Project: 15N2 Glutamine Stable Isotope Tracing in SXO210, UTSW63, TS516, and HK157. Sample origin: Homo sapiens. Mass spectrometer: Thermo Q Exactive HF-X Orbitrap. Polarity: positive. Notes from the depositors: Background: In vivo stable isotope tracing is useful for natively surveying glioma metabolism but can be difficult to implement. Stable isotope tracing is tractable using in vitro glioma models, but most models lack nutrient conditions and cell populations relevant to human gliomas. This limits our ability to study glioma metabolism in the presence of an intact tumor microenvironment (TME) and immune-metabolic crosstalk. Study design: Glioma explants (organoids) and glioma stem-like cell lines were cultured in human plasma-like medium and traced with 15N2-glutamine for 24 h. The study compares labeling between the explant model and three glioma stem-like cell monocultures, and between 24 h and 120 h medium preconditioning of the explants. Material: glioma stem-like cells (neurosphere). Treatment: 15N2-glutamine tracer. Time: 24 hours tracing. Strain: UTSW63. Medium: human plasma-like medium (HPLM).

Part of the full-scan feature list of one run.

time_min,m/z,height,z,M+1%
2.12,123.055,7.5e6,-,-
2.12,89.071,3.6e6,1,2
2.12,206.138,1.1e6,1,8
2.12,275.195,8.1e5,1,11
2.16,80.049,5.3e5,-,-
2.18,123.055,6.9e7,1,6
2.24,75.055,3.1e6,-,-
2.34,123.055,1.5e7,-,-
2.34,141.113,2.1e6,-,-
2.35,75.055,4.2e6,-,-
2.39,144.982,4.3e5,-,-
2.43,75.055,4.1e6,-,-
2.43,171.148,8.4e5,-,-
2.45,83.060,1.8e6,-,-
2.47,141.113,2.3e6,-,-
2.47,88.076,1.9e6,-,-
2.59,75.055,3.4e6,-,-
2.61,207.017,6.1e5,-,-
2.63,75.055,3.7e6,-,-
2.65,393.172,1.5e6,-,-
2.71,83.060,1.6e6,-,-
2.75,75.055,3.2e6,-,-
2.75,193.001,4.1e5,-,-
2.79,75.055,3.0e6,-,-
2.79,88.076,1.9e6,-,-
2.81,83.060,1.6e6,-,-
2.92,171.149,8.7e5,-,-
3.00,170.128,3.2e5,-,-
3.02,141.113,2.3e6,-,-
3.02,170.081,1.4e6,1,5
3.02,171.112,4.1e5,-,-
3.04,75.055,2.9e6,-,-
3.04,83.060,1.9e6,-,-
3.16,141.113,2.4e6,-,-
3.16,88.076,2.0e6,-,-
3.20,75.055,3.4e6,-,-
3.28,88.076,2.0e6,-,-
3.30,83.060,1.9e6,-,-
3.30,171.112,4.0e5,-,-
3.33,75.055,3.0e6,-,-
3.35,212.095,4.8e6,-,-
3.39,75.055,3.4e6,-,-
3.45,83.060,1.9e6,-,-
3.47,75.055,3.6e6,-,-
3.49,114.091,1.4e6,-,-
3.49,122.081,5.5e5,-,-
3.53,88.076,2.0e6,-,-
3.57,75.055,3.5e6,-,-
3.61,83.060,2.0e6,-,-
3.65,89.071,1.8e6,1,2
3.65,130.159,1.5e6,-,-
3.67,88.076,2.0e6,-,-
3.71,212.095,4.2e6,-,-
3.71,171.112,3.7e5,-,-
3.71,170.128,3.7e5,-,-
3.75,83.060,1.6e6,-,-
3.79,141.113,2.4e6,-,-
3.79,89.071,1.9e6,-,-
3.79,88.076,1.8e6,-,-
3.81,171.112,3.3e5,-,-
3.86,75.055,3.1e6,-,-
3.90,75.055,2.9e6,-,-
3.92,118.122,1.4e6,-,-
3.92,114.091,9.4e5,-,-
3.96,83.060,1.7e6,-,-
4.00,89.071,1.8e6,-,-
4.06,118.122,7.9e6,-,-
4.08,83.060,1.4e6,-,-
4.08,153.063,4.1e5,1,5
4.10,89.071,1.9e6,-,-
4.14,118.122,1.8e7,1,5
4.14,153.063,4.7e5,-,-
4.14,171.112,3.8e5,-,-
4.16,75.055,3.0e6,-,-
4.20,86.096,3.1e6,1,4
4.22,170.128,4.6e5,-,-
4.24,118.122,1.7e7,-,-
4.24,75.055,2.8e6,-,-
4.28,118.086,1.2e6,-,-
4.30,230.247,8.0e5,1,10
4.32,75.055,2.6e6,-,-
4.32,89.071,1.6e6,-,-
4.32,88.076,1.1e6,-,-
4.32,171.112,4.5e5,-,-
4.34,149.023,2.8e5,-,-
4.41,88.076,9.9e5,-,-
4.41,170.128,5.4e5,-,-
4.49,171.149,7.7e5,-,-
4.49,153.063,3.6e5,1,5
4.51,136.061,8.1e5,-,-
4.53,268.103,1.5e6,1,6
4.57,134.117,1.8e6,1,4
4.59,118.086,1.7e6,-,-
4.61,75.055,2.1e6,-,-
4.61,232.153,5.5e5,1,9
4.63,114.066,3.4e6,-,-
4.63,148.042,2.9e6,1,3
4.63,210.109,1.4e6,1,5
4.63,170.117,8.4e5,1,6
4.63,188.127,2.8e5,1,11
4.69,114.066,2.6e7,1,3
4.73,102.127,1.4e6,-,-
4.73,136.048,8.3e5,-,-
4.73,152.022,4.9e5,-,-
4.73,227.124,3.2e5,-,-
4.75,114.066,2.7e7,1,3
4.75,75.055,1.7e6,-,-
4.77,170.128,7.4e5,-,-
4.77,171.149,7.0e5,-,-
4.77,171.112,5.2e5,1,13
4.81,139.050,3.0e5,-,-
4.83,222.115,1.1e7,1,6
4.83,244.097,1.7e6,1,5
4.83,260.071,1.5e6,1,7
4.83,140.037,2.8e5,-,-
4.83,266.079,2.8e5,1,13
4.85,75.055,1.5e6,-,-
4.85,89.071,1.4e6,-,-
4.88,102.128,2.1e6,-,-
4.90,118.086,1.9e6,-,-
4.90,170.128,9.7e5,-,-
4.92,83.060,1.2e6,-,-
4.92,171.112,5.1e5,-,-
4.96,250.050,6.4e5,-,-
4.98,114.091,5.7e5,-,-
5.02,89.071,1.3e6,1,2
5.04,146.027,5.6e5,1,3
5.04,159.027,3.0e5,-,-
5.06,130.159,3.2e6,1,4
5.06,137.045,8.9e5,1,4
5.10,130.159,2.9e6,1,5
5.14,118.086,2.1e6,-,-
5.16,102.128,2.5e6,-,-
5.16,114.091,5.8e5,-,-
5.20,234.076,7.5e5,1,7
5.24,118.086,2.1e6,-,-
5.24,128.953,9.6e5,-,-
5.28,210.133,4.4e5,-,-
5.30,78.955,4.4e5,-,-
5.32,102.128,2.5e6,1,4
5.34,171.149,9.1e5,-,-
5.34,198.159,5.6e5,1,7
5.36,165.050,3.8e5,1,3
5.38,102.128,2.6e6,-,-
5.41,118.086,2.1e6,-,-
5.41,83.060,1.2e6,-,-
5.41,118.122,1.0e6,1,4
5.41,75.055,8.3e5,-,-
5.49,128.953,1.6e6,-,-
5.51,120.080,6.0e5,-,-
5.53,88.112,2.0e6,-,-
5.55,78.955,5.1e5,-,-
5.59,166.086,5.5e6,1,6
5.59,120.081,3.6e6,1,4
5.59,88.112,3.0e6,1,3
5.59,83.060,9.7e5,-,-
5.59,184.144,5.1e5,-,-
5.61,144.927,2.2e6,-,-
5.61,158.153,3.8e5,1,10
5.61,103.054,2.9e5,-,-
5.63,114.091,5.5e5,-,-
5.65,118.086,6.3e6,-,-
5.65,165.050,1.4e6,-,-
5.67,132.102,2.7e6,-,-
5.67,94.929,3.0e5,-,-
5.71,204.123,2.3e7,1,8
5.71,85.028,5.2e5,-,-
5.73,118.086,4.4e7,1,3
5.73,132.102,8.4e6,1,4
5.73,86.096,2.5e6,1,3
5.73,171.148,6.4e5,-,-
5.75,156.042,3.0e6,1,4
5.75,176.139,9.0e5,1,6
5.75,140.068,7.5e5,-,-
5.77,118.086,4.1e7,1,4
5.77,170.129,1.1e7,-,-
5.79,74.096,1.6e6,-,-
5.79,220.117,1.5e6,1,4
5.79,242.099,5.4e5,1,7
5.80,104.992,1.2e6,-,-
5.80,111.091,1.1e6,1,5
5.82,171.131,4.8e5,-,-
5.90,74.096,2.9e6,1,2
5.94,74.096,2.5e6,1,3
5.96,132.102,2.4e6,-,-
5.98,86.096,1.5e6,-,-
6.04,139.914,3.5e5,-,-
6.06,107.967,9.3e5,-,-
6.06,123.940,4.1e5,-,-
6.08,171.149,6.3e5,-,-
6.12,88.075,7.0e5,-,-
6.16,188.070,1.2e6,1,8
6.18,205.097,1.0e6,1,8
6.18,171.149,6.9e5,-,-
6.21,83.060,9.6e5,-,-
6.23,150.058,5.8e5,-,-
6.29,128.953,1.9e6,-,-
6.31,118.122,7.6e6,-,-
6.33,104.992,1.6e6,-,-
6.33,88.075,7.3e5,-,-
6.37,118.122,9.9e6,1,3
6.37,144.927,2.9e6,-,-
6.37,128.953,2.1e6,-,-
6.37,167.048,3.8e5,-,-
6.41,78.955,5.2e5,-,-
6.43,160.901,1.4e6,-,-
6.45,128.953,2.0e6,-,-
6.49,116.070,4.2e6,-,-
6.49,104.992,1.7e6,-,-
6.51,118.086,6.2e6,-,-
6.53,171.148,5.8e5,-,-
6.53,194.117,3.1e5,1,14
6.53,94.929,2.9e5,-,-
6.55,116.070,2.8e7,1,4
6.55,117.067,4.5e6,1,2
6.57,160.034,4.8e5,-,-
6.58,116.070,3.2e7,1,0
6.58,117.067,3.9e6,1,2
6.58,198.087,3.2e5,-,-
6.60,118.086,6.0e6,1,3
6.60,72.081,7.9e5,1,5
6.68,83.060,1.0e6,-,-
6.70,283.069,1.0e6,1,6
6.72,239.106,1.3e7,1,5
6.72,261.087,3.2e6,1,5
6.72,277.061,1.2e6,1,6
6.72,299.042,9.5e5,1,7
6.72,74.096,5.1e5,-,-
6.72,297.158,3.5e5,1,10
6.78,199.038,3.3e5,-,-
6.80,104.992,1.8e6,-,-
6.80,140.001,1.1e6,1,2
6.82,165.051,5.9e6,1,2
6.82,181.028,2.7e6,1,4
6.82,183.061,1.7e6,1,3
6.82,74.096,5.9e5,1,4
6.82,247.003,4.3e5,1,13
6.84,160.901,1.3e6,-,-
6.84,88.112,5.5e5,-,-
6.86,162.112,2.6e7,1,6
6.86,166.051,3.9e5,-,-
6.90,146.117,4.3e5,-,-
6.94,139.050,4.7e5,-,-
6.96,182.081,1.6e6,1,5
6.96,136.075,3.2e5,-,-
6.96,166.107,2.9e5,-,-
6.97,89.071,8.9e5,-,-
6.99,78.955,4.3e5,-,-
7.03,171.149,6.1e5,-,-
7.05,176.091,1.3e6,1,4
7.11,104.070,1.1e6,-,-
7.11,89.071,1.1e6,-,-
7.11,104.992,5.4e5,-,-
7.15,100.112,2.2e6,-,-
7.15,88.075,7.8e5,-,-
7.15,166.107,4.5e5,1,8
7.21,198.089,5.4e7,1,6
7.21,220.070,2.9e6,1,3
7.21,250.050,1.7e6,1,5
7.21,236.044,1.6e6,1,5
7.21,256.141,8.3e5,1,6
7.21,242.052,5.2e5,-,-
7.21,258.026,4.6e5,1,5
7.25,100.112,6.3e6,1,5
7.25,89.071,1.0e6,-,-
7.29,118.086,2.0e6,-,-
7.29,74.096,4.6e5,-,-
7.35,88.075,7.3e5,-,-
7.35,80.948,3.9e5,-,-
7.35,96.922,3.5e5,-,-
7.36,122.081,8.2e6,1,2
7.36,203.052,4.3e5,1,6
7.38,132.076,2.3e7,-,-
7.46,132.076,3.8e8,1,7
7.46,280.091,5.4e6,1,10
7.46,296.065,4.4e6,1,9
7.46,104.107,1.7e6,-,-
7.48,258.109,3.0e7,1,6
7.48,133.073,2.2e6,-,-
7.48,384.065,4.5e5,-,-
7.50,132.076,6.1e8,1,4
7.50,170.032,6.3e6,-,-
7.50,154.058,3.8e6,-,-
7.50,224.798,7.0e5,-,-
7.50,433.142,4.3e5,-,-
7.50,132.475,3.9e5,-,-
7.52,263.145,6.1e6,1,9
7.52,90.055,5.8e6,-,-
7.52,136.048,1.7e6,-,-
7.52,192.014,8.4e5,-,-
7.52,176.040,7.6e5,-,-
7.52,190.129,5.6e5,-,-
7.52,221.018,3.5e5,-,-
7.52,313.142,3.4e5,-,-
7.54,132.048,5.0e6,1,4
7.54,132.105,3.5e6,1,6
7.54,114.066,2.3e6,-,-
7.54,132.084,1.7e6,-,-
7.54,132.071,9.0e5,-,-
7.54,131.680,3.3e5,-,-
7.56,132.080,6.3e6,1,5
7.56,170.032,5.9e6,1,4
7.56,132.068,1.7e6,-,-
7.56,132.082,1.3e6,-,-
7.56,210.053,3.8e5,-,-
7.58,122.081,8.3e6,-,-
7.58,132.081,1.6e6,-,-
7.58,132.085,1.5e6,-,-
7.58,132.069,1.3e6,-,-
7.58,171.148,6.8e5,-,-
7.61,120.065,3.7e6,-,-
7.61,102.055,5.7e5,-,-
7.61,131.060,4.3e5,-,-
7.61,74.060,4.0e5,-,-
7.63,122.081,3.6e7,-,-
7.63,90.055,1.3e7,1,2
7.63,91.052,5.3e5,-,-
7.65,156.076,2.6e7,1,4
7.65,250.050,6.3e5,1,9
7.65,178.058,3.4e5,-,-
7.71,82.945,3.2e5,-,-
7.73,122.081,4.7e7,1,3
7.73,110.071,6.3e6,1,4
7.73,104.070,1.8e6,-,-
7.73,198.088,1.6e6,-,-
7.73,302.069,1.3e6,-,-
7.73,198.097,1.2e6,-,-
7.73,112.895,1.1e6,-,-
7.73,83.060,1.1e6,-,-
7.73,96.921,1.0e6,-,-
7.73,313.982,9.0e5,-,-
7.73,80.948,8.2e5,-,-
7.73,203.052,7.1e5,-,-
7.73,235.091,5.6e5,-,-
7.73,274.091,5.3e5,-,-
7.73,114.892,3.6e5,-,-
7.73,322.999,3.5e5,-,-
7.73,333.085,3.4e5,-,-
7.73,162.075,3.2e5,-,-
7.73,243.917,2.8e5,-,-
7.75,149.070,1.7e7,-,-
7.75,201.933,1.2e6,-,-
7.75,213.098,9.7e5,-,-
7.75,180.086,3.5e5,-,-
7.75,310.112,3.2e5,-,-
7.77,126.022,6.3e7,1,1
7.77,85.041,5.2e6,-,-
7.77,713.064,4.0e5,-,-
7.77,711.066,4.0e5,-,-
7.77,715.061,3.3e5,-,-
7.79,147.076,6.3e6,1,17
7.79,332.561,3.8e6,2,21
7.79,123.055,9.8e5,-,-
7.79,74.096,6.1e5,-,-
7.79,143.048,6.1e5,-,-
7.79,167.048,4.9e5,-,-
7.79,108.011,3.2e5,-,-
7.79,435.987,2.8e5,-,-
7.81,131.047,1.1e8,1,6
7.81,126.022,7.9e7,1,1
7.81,212.095,2.9e7,-,-
7.81,148.004,6.3e6,-,-
7.81,163.977,2.8e6,-,-
7.81,360.148,1.4e6,-,-
7.81,251.036,1.1e6,-,-
7.81,97.028,9.6e5,-,-
7.81,542.066,9.0e5,-,-
7.81,398.031,7.4e5,-,-
7.81,214.090,7.1e5,-,-
7.81,420.013,7.1e5,-,-
7.81,127.038,5.5e5,-,-
7.81,224.799,5.1e5,-,-
7.81,441.995,4.7e5,-,-
7.81,524.056,3.8e5,-,-
7.81,364.903,3.0e5,-,-
7.81,127.021,3.0e5,-,-
7.82,149.070,3.1e8,1,4
7.82,85.041,6.3e7,1,3
7.82,147.076,3.4e7,1,3
7.82,130.050,2.2e7,1,3
7.82,148.073,9.5e6,1,5
7.82,84.044,5.5e6,1,3
7.82,664.114,4.9e6,1,24
7.82,169.985,3.3e6,-,-
7.82,381.078,3.2e6,1,16
7.82,185.959,2.2e6,-,-
7.82,172.073,1.2e6,-,-
7.82,332.955,1.1e6,-,-
7.82,205.081,1.0e6,-,-
7.82,103.052,8.5e5,-,-
7.82,348.929,7.3e5,-,-
7.82,564.047,6.7e5,-,-
7.82,479.951,6.4e5,-,-
7.82,316.981,6.4e5,-,-
7.82,224.797,6.2e5,-,-
7.82,210.079,6.2e5,-,-
7.82,463.977,6.0e5,-,-
7.82,80.049,5.4e5,-,-
7.82,116.070,4.6e5,-,-
7.82,325.051,3.5e5,-,-
